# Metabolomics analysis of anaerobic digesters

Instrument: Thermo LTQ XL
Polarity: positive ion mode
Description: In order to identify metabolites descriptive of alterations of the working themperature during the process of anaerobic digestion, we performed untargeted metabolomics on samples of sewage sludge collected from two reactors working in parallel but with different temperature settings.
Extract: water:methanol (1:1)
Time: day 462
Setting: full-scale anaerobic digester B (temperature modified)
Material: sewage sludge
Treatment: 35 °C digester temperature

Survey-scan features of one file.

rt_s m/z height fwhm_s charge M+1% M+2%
3 59.060 3.6e5 4 - - -
7 59.060 4.0e5 7 - - -
7 88.075 3.1e5 5 - - -
8 60.044 4.1e5 7 - - -
8 435.250 8.1e3 18 - - -
9 104.992 3.0e4 5 - - -
9 96.921 1.6e4 7 - - -
10 60.044 4.0e5 6 - - -
10 152.959 4.3e4 4 - - -
10 182.948 2.7e4 5 - - -
10 168.933 2.5e4 4 - - -
10 120.966 1.3e4 5 - - -
10 165.113 1.1e4 9 - - -
11 88.075 3.1e5 8 - - -
13 59.060 4.2e5 14 1 1 -
13 164.110 2.1e5 12 - - -
18 88.075 3.0e5 6 - - -
21 60.044 4.2e5 10 - - -
22 59.060 3.9e5 4 - - -
22 60.044 3.5e5 6 - - -
22 104.992 1.3e4 22 - - -
22 165.113 9.8e3 7 - - -
23 365.154 1.4e4 8 - - -
23 270.099 8.8e3 7 - - -
23 168.068 8.6e3 13 - - -
23 403.110 7.9e3 14 - - -
24 344.225 3.9e5 6 1 12 2
24 268.103 2.3e5 13 - - -
24 358.241 1.1e5 5 1 16 -
25 316.194 8.1e4 7 1 14 -
26 590.479 2.1e4 5 1 46 -
27 576.464 3.7e4 7 1 37 -
27 604.496 1.6e4 5 1 35 -
27 269.106 1.3e4 16 - - -
28 60.044 3.0e5 7 - - -
28 351.139 1.0e4 15 - - -
29 88.075 2.8e5 16 - - -
29 620.491 3.2e4 5 1 40 -
29 634.506 2.8e4 6 1 40 -
29 606.475 1.0e4 6 - - -
30 397.294 9.1e3 12 - - -
31 260.933 5.6e4 16 - - -
31 310.240 2.1e4 6 - - -
31 324.257 1.1e4 7 - - -
32 277.960 2.3e4 16 - - -
32 663.452 8.3e3 5 - - -
33 427.378 4.2e4 6 1 21 51
33 536.436 3.1e4 7 1 40 -
34 59.060 2.7e5 20 - - -
34 279.159 1.4e4 9 - - -
34 385.346 1.1e4 5 - - -
34 414.285 8.6e3 9 - - -
34 286.122 8.1e3 6 - - -
35 270.279 7.3e4 5 - - -
35 294.206 2.1e4 6 - - -
35 296.225 1.4e4 8 - - -
35 270.242 1.2e4 6 - - -
35 350.217 1.1e4 6 - - -
35 323.258 8.4e3 4 - - -
36 333.300 2.1e5 5 1 16 -
36 372.274 5.2e4 5 1 27 -
36 361.331 3.5e4 5 - - -
36 267.172 2.7e4 5 - - -
36 568.426 2.5e4 5 1 34 -
36 393.285 2.3e4 4 - - -
36 336.201 1.7e4 5 - - -
36 275.258 1.6e4 5 - - -
36 289.273 1.6e4 4 - - -
36 371.256 1.5e4 5 - - -
36 436.400 1.4e4 6 - - -
36 375.347 1.3e4 5 - - -
36 355.282 1.3e4 9 - - -
36 399.250 1.1e4 5 - - -
36 203.121 1.0e4 4 - - -
36 419.373 1.0e4 4 - - -
36 303.232 8.9e3 5 - - -
36 242.143 8.8e3 4 - - -
36 480.243 8.3e3 6 - - -
37 391.342 5.3e4 6 1 16 -
37 394.207 3.2e4 5 - - -
37 347.315 3.0e4 6 1 25 -
37 378.358 2.8e4 5 - - -
37 377.180 2.1e4 5 - - -
37 305.159 1.8e4 5 - - -
37 306.300 1.5e4 4 - - -
37 538.518 1.2e4 5 - - -
37 227.128 9.5e3 7 - - -
37 319.175 8.5e3 5 - - -
37 350.326 1.4e5 6 1 17 -
37 308.170 1.3e5 5 - - -
37 291.144 7.0e4 5 - - -
37 319.284 5.8e4 7 1 23 -
37 364.342 5.2e4 5 1 19 -
37 151.096 3.3e4 8 - - -
37 540.534 3.2e4 5 1 31 -
37 422.384 2.6e4 5 1 31 -
37 322.186 2.6e4 5 - - -
37 526.518 2.3e4 5 1 35 -
37 480.427 2.1e4 5 - - -
37 512.503 2.1e4 5 - - -
